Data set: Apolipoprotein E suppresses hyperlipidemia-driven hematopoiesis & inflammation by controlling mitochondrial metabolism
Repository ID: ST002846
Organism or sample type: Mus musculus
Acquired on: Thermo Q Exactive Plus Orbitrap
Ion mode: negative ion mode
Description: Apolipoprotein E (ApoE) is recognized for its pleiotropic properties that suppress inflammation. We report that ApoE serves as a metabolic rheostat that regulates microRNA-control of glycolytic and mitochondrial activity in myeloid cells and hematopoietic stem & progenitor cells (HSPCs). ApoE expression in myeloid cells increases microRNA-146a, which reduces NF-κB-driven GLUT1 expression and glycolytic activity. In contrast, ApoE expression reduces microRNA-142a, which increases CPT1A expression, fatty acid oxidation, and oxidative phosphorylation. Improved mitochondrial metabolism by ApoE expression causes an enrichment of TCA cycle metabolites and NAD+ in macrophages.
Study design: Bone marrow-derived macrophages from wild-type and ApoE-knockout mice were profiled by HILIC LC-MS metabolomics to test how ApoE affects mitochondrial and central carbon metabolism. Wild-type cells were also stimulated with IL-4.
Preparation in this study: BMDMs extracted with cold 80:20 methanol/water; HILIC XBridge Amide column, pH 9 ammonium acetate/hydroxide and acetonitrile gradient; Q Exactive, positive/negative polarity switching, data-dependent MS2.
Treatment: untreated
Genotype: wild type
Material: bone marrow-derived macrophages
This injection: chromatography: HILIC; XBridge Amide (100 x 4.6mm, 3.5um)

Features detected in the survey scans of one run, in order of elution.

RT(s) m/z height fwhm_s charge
834 354.9852 6.8e4 89 -
834 610.1168 6.5e4 9 -
837 141.1914 2.5e5 22 -
837 125.9003 8.8e4 14 -
837 604.0714 8.1e4 9 -
837 119.9471 7.9e4 67 -
837 141.0636 7.7e4 12 -
837 640.1430 6.3e4 10 -
837 356.9819 5.2e4 74 -
839 140.8443 1.6e5 24 -
839 253.9782 5.7e4 93 -
839 141.0369 5.7e4 12 -
839 118.8994 4.8e4 31 -
841 140.6713 2.1e5 24 -
843 141.3656 2.2e5 29 -
843 158.9118 1.1e5 43 -
844 141.0120 2.7e5 74 -
844 154.9959 9.3e4 22 -
846 125.9002 1.2e5 12 -
846 370.8695 6.9e4 34 -
846 140.9976 6.2e4 10 -
849 174.9888 6.1e4 16 -
849 155.0105 4.8e4 81 -
849 298.0826 4.7e4 16 -
853 597.1736 6.4e4 10 -
853 311.9021 4.5e4 53 -
855 328.9594 2.3e5 72 -
855 125.9003 9.0e4 31 -
855 402.0117 5.1e4 29 -
856 141.3641 1.8e5 9 -
856 346.8795 6.7e4 26 -
858 425.0814 6.7e5 12 1
858 364.8901 1.8e5 54 -
858 289.0101 1.2e5 9 -
858 447.0632 8.4e4 9 -
858 366.8869 8.2e4 53 -
858 89.1992 6.4e4 66 -
858 60.1136 4.3e4 81 -
860 261.0618 9.6e5 10 1
860 579.0290 1.2e5 10 -
860 154.9957 9.9e4 27 -
860 300.0011 7.9e4 9 -
860 278.0106 5.4e4 54 -
860 88.8514 5.0e4 14 -
862 247.0461 9.1e5 9 1
862 78.9593 6.7e5 10 -
862 175.0250 4.2e5 15 -
862 205.0355 4.0e5 14 1
862 293.4861 3.9e5 14 2
862 161.0094 2.8e5 14 -
862 272.8834 1.9e5 27 -
862 173.0089 1.6e5 10 -
862 549.9523 1.2e5 22 -
862 303.0733 9.6e4 7 -
862 155.4025 8.8e4 88 -
862 148.0336 8.4e4 20 -
862 281.0306 8.3e4 9 -
862 203.0561 8.1e4 15 -
862 132.9005 7.9e4 17 -
862 205.0719 7.5e4 14 -
862 546.9451 5.7e4 17 -
862 283.0294 5.5e4 29 -
862 294.4854 5.3e4 19 -
862 263.0411 5.2e4 7 -
862 157.0144 4.9e4 10 -
863 201.0258 8.3e5 36 1
863 426.0229 8.1e5 24 1
863 527.9708 7.7e5 20 1
863 111.0089 4.7e5 12 -
863 136.8918 4.3e5 22 -
863 543.9445 3.1e5 22 -
863 163.0251 3.1e5 17 -
863 263.4754 3.0e5 19 2
863 245.0305 2.0e5 8 -
863 174.9473 1.9e5 44 -
863 149.0093 1.5e5 14 -
863 587.9807 1.5e5 19 1
863 145.0145 1.2e5 17 -
863 395.5499 1.2e5 15 -
863 118.9989 1.2e5 17 -
863 219.0513 1.1e5 14 -
863 191.5689 1.0e5 10 -
863 235.0461 9.1e4 15 -
863 122.0249 9.1e4 26 -
863 350.4584 7.7e4 15 -
863 191.2951 7.5e4 12 -
863 249.0256 7.0e4 12 -
863 137.8921 6.0e4 19 -
863 196.9035 5.8e4 26 -
863 291.0726 5.7e4 7 -
863 192.9587 4.5e4 20 -
863 159.0301 4.3e4 31 -
863 305.0520 4.3e4 7 -
865 233.0305 4.2e5 8 -
865 195.9061 2.1e5 19 -
865 190.0182 1.6e5 19 -
865 135.8949 1.5e5 26 -
865 301.4748 1.4e5 15 -
865 158.9118 1.1e5 27 -
865 311.4695 9.7e4 15 2
865 535.9563 8.8e4 17 -
865 565.9281 7.5e4 24 -
865 119.3046 7.4e4 46 -
865 174.0411 6.9e4 12 -
865 208.9245 5.7e4 17 -
865 133.0093 4.7e4 10 -
865 209.5628 4.6e4 34 -
865 236.9925 4.4e4 10 -
867 252.4909 6.4e5 22 -
867 189.0407 4.5e5 10 -
867 295.0099 1.9e5 10 -
867 207.0298 1.2e5 7 -
867 252.9924 8.2e4 20 -
867 119.0307 8.1e4 126 -
867 516.9731 8.0e4 10 -
867 118.7668 7.3e4 31 -
867 192.9117 7.2e4 21 -
867 140.9982 5.0e4 75 -
867 193.0357 4.8e4 14 -
867 207.0513 4.5e4 24 -
867 208.9435 4.2e4 41 -
868 288.9092 6.3e5 54 -
868 268.9016 2.2e5 37 -
868 287.9117 2.1e5 49 -
868 442.0180 8.8e4 22 -
868 154.6035 8.2e4 8 -
868 235.9739 7.9e4 31 -
868 210.9389 7.4e4 43 -
868 61.0204 5.9e4 24 -
868 208.9452 5.7e4 29 -
868 321.5083 5.7e4 19 -
868 231.9787 4.8e4 24 -
868 208.3095 4.4e4 76 -
870 207.0148 5.8e4 17 -
870 304.1883 4.2e4 17 -
872 141.1914 1.5e5 32 -
872 156.0781 4.4e4 20 -
873 313.9314 5.0e4 37 -
873 680.1059 4.4e4 12 -
875 140.6697 1.5e5 66 -
875 209.0813 1.0e5 24 -
875 140.9574 6.8e4 27 -
877 131.0828 8.5e5 24 1
877 255.1078 1.7e5 27 -
877 271.0815 9.1e4 20 -
877 258.1825 6.5e4 17 -
878 174.1020 8.5e4 20 -
878 61.0203 6.8e4 17 -
880 118.8995 5.5e4 61 -
880 154.8001 5.0e4 37 -
880 88.9370 4.4e4 64 -
885 742.0728 1.5e5 12 -
887 328.9595 2.4e5 32 1
887 158.9118 9.6e4 24 -
887 140.9580 5.9e4 29 -
887 155.9472 4.3e4 30 -
889 125.9003 9.9e4 25 -
889 122.0249 7.9e4 30 -
889 145.0921 5.8e4 7 -
890 293.0288 1.1e5 24 -
890 146.0956 6.4e4 13 -
892 144.7362 5.0e4 24 -
894 227.1016 3.3e5 18 1
894 241.0864 2.3e5 24 -
894 243.0754 1.5e5 20 -
894 319.0639 7.9e4 15 -
894 141.0766 5.5e4 106 -
894 283.1333 5.5e4 20 -
895 145.0927 7.7e4 20 -
895 140.9720 6.1e4 114 -
895 145.1032 5.5e4 18 -
895 145.4615 5.4e4 13 -
895 554.1254 4.4e4 8 -
895 309.1020 4.4e4 126 -
899 333.0290 9.4e4 12 -
899 140.8444 7.7e4 52 -
900 633.1302 5.5e5 10 1
900 306.0667 4.2e5 12 2
900 111.0089 4.2e5 8 -
900 649.1036 2.8e5 12 1
900 163.0251 2.8e5 12 -
900 175.0250 2.4e5 10 -
900 190.0182 2.3e5 10 -
900 67.9078 2.0e5 8 -
900 149.0094 1.7e5 8 -
900 221.0308 1.6e5 13 -
900 263.0412 1.4e5 7 -
900 161.0094 1.2e5 12 -
900 67.9068 1.1e5 8 -
900 671.0851 9.4e4 12 -
900 132.9004 8.8e4 12 -
900 190.4736 7.2e4 7 -
900 203.0568 7.2e4 32 -
900 219.0513 6.2e4 12 -
900 316.9827 5.3e4 22 -
900 280.0077 4.2e4 20 -
900 667.0673 4.2e4 12 -
902 112.0405 2.8e5 12 -
902 205.0356 2.3e5 12 -
902 135.8950 1.6e5 15 -
